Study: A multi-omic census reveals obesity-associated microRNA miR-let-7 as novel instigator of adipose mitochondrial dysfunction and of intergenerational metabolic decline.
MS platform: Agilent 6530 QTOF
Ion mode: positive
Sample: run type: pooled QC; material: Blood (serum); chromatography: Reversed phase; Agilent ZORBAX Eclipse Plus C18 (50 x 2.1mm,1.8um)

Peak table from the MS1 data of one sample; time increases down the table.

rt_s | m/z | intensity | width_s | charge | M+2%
481 | 121.140 | 1.4e3 | 4 | - | -
481 | 184.986 | 1.3e3 | 9 | - | -
481 | 894.482 | 9.3e2 | 7 | - | -
481 | 438.381 | 8.8e2 | 4 | - | -
481 | 637.471 | 8.7e2 | 6 | - | -
481 | 702.381 | 7.0e2 | 5 | - | -
481 | 57.070 | 1.9e3 | 6 | - | -
481 | 130.158 | 1.8e3 | 2 | - | -
481 | 158.153 | 2.4e3 | 2 | - | -
481 | 447.344 | 2.3e3 | 13 | 1 | -
481 | 350.326 | 1.8e3 | 5 | 1 | -
481 | 114.068 | 1.7e3 | 4 | - | -
481 | 663.455 | 1.7e3 | 8 | - | -
481 | 391.286 | 1.4e3 | 3 | - | -
481 | 615.455 | 9.0e2 | 6 | - | -
481 | 121.170 | 8.4e2 | 11 | - | -
481 | 333.297 | 7.9e2 | 5 | - | -
481 | 634.450 | 7.4e2 | 10 | - | -
482 | 394.351 | 1.4e3 | 7 | - | -
482 | 448.352 | 1.2e3 | 5 | - | -
482 | 438.374 | 7.6e2 | 5 | - | -
482 | 332.203 | 7.6e2 | 2 | - | -
482 | 659.484 | 7.1e2 | 4 | - | -
482 | 101.079 | 2.7e3 | 10 | - | -
483 | 766.525 | 1.1e3 | 6 | - | -
483 | 664.449 | 8.7e2 | 6 | - | -
484 | 429.311 | 1.2e3 | 2 | - | -
484 | 293.171 | 4.2e3 | 5 | 1 | -
484 | 434.328 | 2.2e3 | 7 | - | -
484 | 941.709 | 7.6e2 | 5 | - | -
484 | 336.304 | 1.3e3 | 3 | - | -
485 | 485.191 | 1.4e3 | 7 | - | -
485 | 427.237 | 9.6e2 | 3 | - | -
485 | 663.445 | 1.4e3 | 6 | - | -
486 | 383.198 | 8.4e2 | 5 | - | -
486 | 261.131 | 1.1e3 | 13 | - | -
486 | 294.176 | 7.0e2 | 4 | - | -
486 | 943.979 | 1.5e3 | 12 | - | -
486 | 429.305 | 1.1e3 | 3 | - | -
487 | 391.278 | 9.9e2 | 5 | - | -
487 | 350.326 | 9.0e2 | 5 | - | -
487 | 273.162 | 7.6e2 | 5 | - | -
488 | 485.184 | 1.7e3 | 12 | - | -
488 | 276.164 | 8.3e2 | 5 | - | -
488 | 104.106 | 2.3e3 | 9 | - | -
488 | 158.151 | 8.3e2 | 7 | - | -
489 | 114.067 | 8.5e2 | 7 | - | -
489 | 405.291 | 7.3e2 | 5 | - | -
489 | 355.278 | 2.1e3 | 14 | 1 | -
489 | 341.262 | 8.9e2 | 4 | - | -
489 | 273.166 | 7.8e2 | 3 | - | -
489 | 158.154 | 7.4e2 | 4 | - | -
490 | 770.841 | 1.7e3 | 4 | - | -
490 | 997.683 | 1.3e3 | 7 | - | -
490 | 906.818 | 1.1e3 | 6 | - | -
490 | 383.196 | 8.0e2 | 7 | - | -
490 | 498.896 | 2.5e3 | 5 | - | -
490 | 566.882 | 2.3e3 | 5 | - | -
490 | 838.829 | 1.5e3 | 4 | - | -
490 | 702.861 | 1.5e3 | 6 | - | -
490 | 509.279 | 1.3e3 | 7 | - | -
490 | 1042.785 | 9.5e2 | 4 | - | -
490 | 430.909 | 3.6e3 | 5 | - | -
490 | 294.937 | 2.1e3 | 5 | - | -
490 | 702.854 | 1.9e3 | 3 | - | -
490 | 634.869 | 1.8e3 | 6 | - | -
490 | 216.920 | 1.1e3 | 9 | - | -
490 | 974.804 | 8.4e2 | 5 | - | -
490 | 488.865 | 7.6e2 | 3 | - | -
491 | 362.922 | 3.1e3 | 5 | - | -
491 | 899.429 | 2.3e3 | 6 | 1 | 45
491 | 427.245 | 1.8e3 | 5 | - | -
491 | 135.001 | 1.1e3 | 7 | - | -
491 | 941.695 | 1.0e3 | 9 | 1 | -
491 | 983.704 | 8.8e2 | 5 | - | -
491 | 352.897 | 7.7e2 | 4 | - | -
491 | 923.799 | 7.0e2 | 3 | - | -
491 | 447.900 | 1.4e3 | 2 | - | -
491 | 349.178 | 7.0e2 | 4 | - | -
492 | 379.913 | 1.2e3 | 2 | - | -
492 | 243.939 | 3.8e3 | 2 | - | -
492 | 311.926 | 1.2e3 | 4 | - | -
492 | 481.879 | 1.0e3 | 2 | - | -
492 | 328.918 | 1.4e3 | 2 | - | -
492 | 413.897 | 1.1e3 | 2 | - | -
492 | 663.453 | 9.6e2 | 6 | - | -
492 | 619.428 | 8.3e2 | 3 | - | -
492 | 620.425 | 8.2e2 | 4 | - | -
493 | 443.306 | 4.1e3 | 11 | - | -
493 | 260.930 | 3.1e3 | 2 | - | -
493 | 175.952 | 2.9e3 | 3 | - | -
493 | 277.918 | 2.5e3 | 1 | - | -
493 | 181.947 | 2.5e3 | 2 | - | -
493 | 455.304 | 1.9e3 | 13 | 1 | -
493 | 105.042 | 1.0e3 | 7 | - | -
493 | 771.476 | 8.6e2 | 9 | 1 | -
493 | 162.905 | 3.4e3 | 2 | - | -
493 | 685.427 | 1.4e3 | 12 | 1 | -
493 | 173.077 | 9.7e2 | 3 | - | -
494 | 227.123 | 2.8e3 | 11 | - | -
494 | 165.923 | 2.0e3 | 2 | - | -
494 | 233.912 | 1.5e3 | 2 | - | -
494 | 305.151 | 1.0e3 | 4 | - | -
494 | 576.395 | 8.6e2 | 4 | - | -
494 | 82.945 | 3.1e3 | 2 | - | -
494 | 531.381 | 1.4e3 | 3 | - | -
494 | 184.887 | 8.1e2 | 1 | - | -
494 | 399.301 | 1.8e3 | 10 | - | -
494 | 901.417 | 1.6e3 | 2 | - | -
494 | 284.907 | 1.0e3 | 1 | - | -
495 | 379.109 | 3.4e3 | 2 | - | -
495 | 488.866 | 2.1e3 | 2 | - | -
495 | 352.894 | 2.1e3 | 2 | - | -
495 | 135.000 | 1.9e3 | 2 | - | -
495 | 447.098 | 2.2e3 | 2 | - | -
495 | 420.880 | 2.2e3 | 1 | - | -
495 | 194.115 | 1.4e3 | 2 | - | -
495 | 487.350 | 1.3e3 | 4 | - | -
495 | 1032.752 | 1.1e3 | 2 | - | -
495 | 104.106 | 2.3e3 | 2 | - | -
495 | 556.857 | 1.3e3 | 2 | - | -
495 | 964.775 | 9.7e2 | 2 | - | -
495 | 547.090 | 8.2e2 | 2 | - | -
495 | 828.802 | 7.8e2 | 2 | - | -
495 | 118.121 | 7.3e2 | 3 | - | -
496 | 443.322 | 1.9e3 | 5 | - | -
496 | 567.892 | 1.3e3 | 4 | - | -
496 | 839.836 | 1.2e3 | 3 | - | -
496 | 703.869 | 9.6e2 | 4 | - | -
497 | 899.443 | 1.1e3 | 2 | - | -
497 | 609.277 | 1.1e3 | 2 | 1 | -
497 | 215.126 | 3.4e3 | 3 | - | -
497 | 446.887 | 1.6e3 | 8 | - | -
497 | 355.155 | 1.4e3 | 2 | - | -
497 | 194.118 | 1.3e3 | 2 | - | -
497 | 1043.795 | 9.9e2 | 3 | 1 | -
497 | 990.783 | 8.2e2 | 6 | - | -
497 | 242.926 | 3.5e3 | 8 | - | -
497 | 378.901 | 1.3e3 | 7 | - | -
497 | 922.802 | 1.0e3 | 6 | - | -
497 | 310.911 | 8.7e2 | 3 | - | -
497 | 997.694 | 8.7e2 | 15 | - | -
498 | 833.058 | 1.3e3 | 3 | - | -
498 | 969.032 | 1.0e3 | 3 | - | -
498 | 765.074 | 1.6e3 | 3 | - | -
498 | 426.134 | 1.5e3 | 3 | - | -
498 | 493.122 | 4.3e3 | 3 | 1 | -
498 | 561.109 | 3.1e3 | 4 | 1 | -
498 | 629.097 | 2.5e3 | 3 | 1 | -
498 | 697.085 | 2.2e3 | 3 | 1 | -
498 | 901.048 | 1.1e3 | 3 | 1 | -
498 | 373.123 | 1.0e3 | 3 | - | -
498 | 718.837 | 1.0e3 | 7 | - | -
498 | 1037.023 | 8.9e2 | 3 | - | -
498 | 854.816 | 7.8e2 | 6 | - | -
499 | 149.129 | 1.4e3 | 6 | - | -
499 | 582.864 | 1.4e3 | 7 | - | -
499 | 691.311 | 1.1e3 | 1 | - | -
499 | 399.179 | 2.0e3 | 2 | - | -
499 | 514.874 | 1.3e3 | 6 | - | -
499 | 650.848 | 9.3e2 | 7 | - | -
499 | 106.952 | 8.2e2 | 7 | - | -
499 | 467.170 | 8.2e2 | 2 | - | -
500 | 273.166 | 1.7e3 | 2 | - | -
500 | 339.158 | 2.0e3 | 2 | - | -
500 | 407.148 | 1.1e3 | 2 | - | -
500 | 786.823 | 8.5e2 | 8 | - | -
500 | 421.223 | 2.7e3 | 2 | - | -
500 | 443.209 | 1.4e3 | 2 | - | -
500 | 643.117 | 1.3e3 | 3 | - | -
500 | 443.313 | 1.1e3 | 2 | - | -
500 | 711.098 | 9.2e2 | 3 | - | -
500 | 178.123 | 9.1e2 | 5 | - | -
500 | 147.983 | 7.9e2 | 3 | - | -
500 | 609.285 | 7.4e2 | 3 | - | -
501 | 130.159 | 4.1e3 | 4 | - | -
501 | 439.150 | 3.0e3 | 3 | 1 | -
501 | 507.138 | 2.5e3 | 2 | 1 | -
501 | 575.125 | 1.6e3 | 2 | - | -
501 | 273.168 | 1.5e3 | 5 | - | -
501 | 643.110 | 1.2e3 | 3 | - | -
501 | 336.309 | 1.2e3 | 2 | - | -
501 | 145.077 | 1.1e3 | 3 | - | -
501 | 394.348 | 9.2e2 | 2 | - | -
501 | 779.086 | 7.5e2 | 2 | - | -
501 | 182.191 | 2.3e3 | 2 | - | -
501 | 460.293 | 1.1e3 | 3 | - | -
501 | 172.094 | 8.1e2 | 3 | - | -
501 | 434.198 | 1.8e3 | 2 | - | -
501 | 331.209 | 1.6e3 | 4 | - | -
501 | 270.316 | 9.1e2 | 2 | - | -
501 | 380.339 | 8.3e2 | 4 | - | -
502 | 122.053 | 3.2e3 | 17 | - | -
502 | 304.299 | 2.9e3 | 2 | - | -
502 | 121.139 | 2.4e3 | 17 | - | -
502 | 274.274 | 2.2e3 | 2 | - | -
502 | 332.330 | 2.2e3 | 2 | - | -
502 | 230.250 | 1.7e3 | 2 | - | -
502 | 122.094 | 1.7e3 | 1 | - | -
502 | 200.235 | 1.2e3 | 3 | - | -
502 | 162.113 | 8.6e2 | 3 | - | -
502 | 290.270 | 1.2e3 | 1 | - | -
502 | 915.419 | 7.0e2 | 9 | - | -
502 | 455.304 | 1.1e3 | 5 | - | -
503 | 118.086 | 1.5e3 | 4 | - | -
503 | 922.784 | 7.3e2 | 3 | - | -
503 | 149.123 | 7.0e2 | 3 | - | -
504 | 915.406 | 8.3e2 | 7 | - | -
504 | 227.954 | 7.6e2 | 2 | - | -
504 | 405.295 | 7.1e2 | 4 | - | -
504 | 895.478 | 7.0e2 | 3 | - | -
504 | 294.175 | 9.2e2 | 3 | - | -
504 | 957.682 | 7.1e2 | 7 | - | -
505 | 459.276 | 9.0e2 | 8 | - | -
505 | 227.127 | 1.2e3 | 8 | - | -
505 | 284.331 | 9.2e2 | 2 | - | -
505 | 895.493 | 7.9e2 | 8 | - | -
505 | 426.314 | 7.4e2 | 2 | - | -
505 | 298.346 | 7.4e2 | 9 | - | -
506 | 388.394 | 2.2e3 | 2 | - | -
506 | 405.301 | 8.5e2 | 2 | - | -
506 | 899.441 | 1.6e3 | 20 | - | -
506 | 689.497 | 7.1e2 | 6 | - | -
506 | 335.223 | 1.2e3 | 5 | - | -
507 | 422.326 | 1.9e3 | 8 | - | -
507 | 150.027 | 1.3e3 | 30 | - | -
507 | 276.167 | 1.3e3 | 14 | - | -
507 | 722.506 | 9.5e2 | 9 | - | -
507 | 391.284 | 1.7e3 | 44 | - | -
507 | 455.298 | 1.7e3 | 5 | - | -
507 | 443.312 | 1.3e3 | 4 | - | -
507 | 394.348 | 7.4e2 | 3 | - | -
508 | 894.486 | 1.1e3 | 17 | - | -
508 | 121.173 | 7.9e2 | 3 | - | -
508 | 527.413 | 7.2e2 | 7 | - | -
508 | 85.101 | 2.7e3 | 59 | - | -
509 | 663.453 | 1.2e3 | 19 | 1 | -
509 | 435.333 | 9.5e2 | 2 | - | -
509 | 438.381 | 7.7e2 | 4 | - | -
509 | 770.854 | 1.2e3 | 4 | - | -
509 | 294.178 | 1.0e3 | 3 | - | -
509 | 274.274 | 8.4e2 | 11 | - | -
509 | 456.298 | 7.6e2 | 6 | - | -
510 | 860.611 | 2.1e3 | 29 | - | -
510 | 1011.665 | 7.1e2 | 5 | - | -
510 | 71.086 | 3.7e3 | 55 | - | -
510 | 352.341 | 9.1e2 | 2 | - | -
510 | 485.190 | 1.1e3 | 5 | - | -
510 | 145.111 | 8.7e2 | 3 | - | -
510 | 360.339 | 8.0e2 | 3 | - | -
510 | 149.124 | 7.3e2 | 4 | - | -
511 | 859.604 | 3.4e3 | 29 | - | -
511 | 417.299 | 1.6e3 | 15 | 1 | -
511 | 100.156 | 1.2e3 | 11 | - | -
511 | 501.162 | 9.7e2 | 9 | - | -
511 | 293.175 | 3.9e3 | 30 | - | -
511 | 458.280 | 1.9e3 | 28 | 1 | -
511 | 145.079 | 1.5e3 | 2 | - | -
511 | 703.472 | 1.1e3 | 3 | 1 | -
511 | 448.355 | 1.1e3 | 6 | - | -
511 | 601.439 | 8.7e2 | 5 | - | -
511 | 158.154 | 7.5e2 | 6 | - | -
511 | 455.297 | 1.7e3 | 12 | - | -
511 | 122.094 | 1.1e3 | 5 | - | -
511 | 623.452 | 9.5e2 | 7 | 2 | -
511 | 471.269 | 7.7e2 | 3 | - | -
511 | 377.232 | 7.5e2 | 4 | - | -
512 | 217.106 | 1.2e3 | 19 | - | -
512 | 473.271 | 7.8e2 | 4 | - | -
512 | 447.347 | 2.5e3 | 30 | - | -
512 | 422.325 | 1.7e3 | 18 | - | -
512 | 678.473 | 7.8e2 | 15 | - | -
512 | 135.002 | 7.7e2 | 13 | - | -
512 | 480.233 | 1.5e3 | 4 | - | -
512 | 861.612 | 9.9e2 | 10 | - | -
513 | 456.302 | 7.6e2 | 4 | - | -
513 | 766.529 | 8.8e2 | 16 | - | -
513 | 271.187 | 1.7e3 | 3 | - | -
513 | 443.306 | 1.7e3 | 31 | - | -
513 | 485.197 | 8.4e2 | 4 | - | -
514 | 249.204 | 1.1e3 | 4 | - | -
514 | 352.338 | 1.0e3 | 13 | - | -
514 | 557.413 | 8.1e2 | 2 | - | -
514 | 900.440 | 7.3e2 | 13 | - | -
515 | 997.694 | 9.0e2 | 7 | - | -
515 | 178.122 | 8.7e2 | 14 | - | -
515 | 261.129 | 8.0e2 | 3 | - | -
515 | 128.150 | 9.2e2 | 19 | - | -
515 | 147.984 | 1.1e3 | 12 | - | -
516 | 485.190 | 1.2e3 | 8 | - | -
516 | 702.863 | 1.0e3 | 3 | - | -
517 | 273.167 | 9.1e2 | 7 | - | -
517 | 473.264 | 8.0e2 | 4 | - | -
517 | 182.191 | 1.1e3 | 7 | - | -
517 | 722.505 | 9.2e2 | 18 | - | -
517 | 229.270 | 7.5e2 | 7 | - | -
517 | 899.435 | 1.2e3 | 11 | - | -
517 | 360.341 | 8.8e2 | 5 | - | -
518 | 501.169 | 8.8e2 | 5 | - | -
518 | 480.233 | 1.3e3 | 9 | 1 | -
518 | 145.077 | 1.8e3 | 3 | - | -
518 | 941.704 | 8.0e2 | 23 | - | -
519 | 702.869 | 8.9e2 | 3 | - | -
519 | 456.299 | 8.2e2 | 3 | - | -
519 | 271.150 | 7.4e2 | 2 | - | -
519 | 261.131 | 1.2e3 | 4 | - | -
519 | 458.275 | 1.6e3 | 3 | 1 | -
519 | 417.299 | 1.6e3 | 14 | - | -
519 | 57.070 | 1.2e3 | 19 | - | -
520 | 242.926 | 8.3e2 | 3 | - | -
520 | 145.079 | 1.7e3 | 2 | - | -
520 | 257.304 | 8.7e2 | 9 | - | -
520 | 678.478 | 7.1e2 | 2 | 1 | -
520 | 943.991 | 1.6e3 | 23 | - | -
520 | 1013.671 | 7.1e2 | 17 | - | -
521 | 566.890 | 1.5e3 | 15 | - | -
521 | 276.168 | 1.5e3 | 11 | - | -
521 | 405.300 | 1.4e3 | 6 | - | -
521 | 861.622 | 8.1e2 | 4 | - | -
521 | 298.350 | 7.0e2 | 3 | - | -
521 | 340.361 | 1.5e3 | 7 | - | -
521 | 294.176 | 1.1e3 | 4 | - | -
522 | 455.303 | 2.2e3 | 5 | - | -
522 | 663.454 | 1.2e3 | 9 | 1 | -
522 | 135.003 | 9.4e2 | 5 | - | -
522 | 242.928 | 8.4e2 | 6 | - | -
522 | 261.134 | 8.1e2 | 3 | - | -
522 | 104.107 | 1.6e3 | 42 | - | -
522 | 974.804 | 7.7e2 | 10 | - | -
522 | 361.221 | 7.7e2 | 3 | - | -
523 | 122.093 | 1.6e3 | 15 | - | -
523 | 227.125 | 1.7e3 | 28 | - | -
523 | 702.861 | 9.3e2 | 6 | - | -
523 | 406.202 | 1.7e3 | 34 | 1 | -
523 | 182.189 | 1.0e3 | 12 | - | -
523 | 438.502 | 1.0e3 | 3 | - | -
523 | 943.991 | 1.0e3 | 2 | - | -
523 | 273.161 | 7.5e2 | 3 | - | -
524 | 485.185 | 9.4e2 | 3 | - | -
524 | 383.205 | 1.3e3 | 5 | - | -
524 | 294.939 | 1.1e3 | 5 | - | -
524 | 304.299 | 8.5e2 | 2 | - | -
524 | 1013.659 | 7.3e2 | 4 | 1 | -
524 | 405.297 | 1.2e3 | 2 | - | -
524 | 147.079 | 8.8e2 | 6 | - | -
525 | 941.693 | 9.6e2 | 12 | - | -
525 | 983.712 | 7.9e2 | 20 | - | -
525 | 999.689 | 7.2e2 | 10 | - | -
525 | 468.417 | 2.6e3 | 6 | - | -
525 | 810.552 | 7.8e2 | 15 | - | -
525 | 413.315 | 7.3e2 | 3 | - | -
526 | 997.687 | 9.8e2 | 10 | - | -
526 | 496.417 | 7.9e2 | 5 | 1 | -
526 | 100.183 | 7.5e2 | 4 | - | -
526 | 485.192 | 1.1e3 | 3 | - | -
526 | 448.350 | 9.9e2 | 16 | - | -
526 | 480.235 | 1.4e3 | 13 | - | -
526 | 100.156 | 1.3e3 | 17 | - | -
526 | 452.395 | 8.8e2 | 4 | - | -
526 | 184.984 | 7.4e2 | 4 | - | -
527 | 147.985 | 1.3e3 | 7 | - | -
527 | 501.165 | 8.8e2 | 15 | - | -
527 | 135.003 | 7.9e2 | 3 | - | -
527 | 598.627 | 7.8e2 | 10 | - | -
528 | 256.299 | 3.7e3 | 9 | - | -
528 | 498.905 | 1.3e3 | 3 | - | -
528 | 195.122 | 8.1e2 | 2 | - | -
529 | 663.458 | 9.6e2 | 2 | - | -
529 | 838.834 | 9.5e2 | 6 | - | -
529 | 114.067 | 1.4e3 | 29 | - | -
529 | 276.167 | 1.2e3 | 19 | - | -
530 | 485.191 | 1.1e3 | 5 | - | -
530 | 422.326 | 1.4e3 | 6 | - | -
530 | 294.935 | 1.1e3 | 2 | - | -
530 | 634.865 | 1.0e3 | 4 | - | -
530 | 860.606 | 1.8e3 | 7 | - | -
530 | 702.869 | 9.0e2 | 4 | - | -
530 | 298.345 | 7.6e2 | 17 | - | -
530 | 899.445 | 7.5e2 | 3 | - | -
531 | 455.306 | 2.0e3 | 3 | - | -
531 | 566.892 | 1.1e3 | 4 | - | -
531 | 766.530 | 1.0e3 | 15 | - | -
531 | 435.334 | 9.7e2 | 22 | - | -
531 | 452.514 | 9.7e2 | 5 | - | -
531 | 983.723 | 7.8e2 | 4 | - | -
531 | 360.342 | 7.0e2 | 7 | - | -
531 | 342.372 | 1.7e3 | 24 | - | -
531 | 663.448 | 1.0e3 | 2 | - | -
531 | 1013.658 | 9.3e2 | 10 | - | -
531 | 540.442 | 7.1e2 | 6 | - | -
532 | 722.498 | 1.0e3 | 3 | - | -
532 | 434.333 | 3.9e3 | 36 | - | -
532 | 340.356 | 1.9e3 | 22 | - | -
532 | 242.924 | 1.1e3 | 14 | - | -
532 | 496.414 | 8.4e2 | 6 | - | -
532 | 114.064 | 8.3e2 | 4 | - | -
532 | 328.379 | 7.0e2 | 4 | - | -
533 | 447.342 | 1.7e3 | 4 | - | -
533 | 430.913 | 1.7e3 | 4 | - | -
533 | 425.213 | 1.6e3 | 4 | - | -
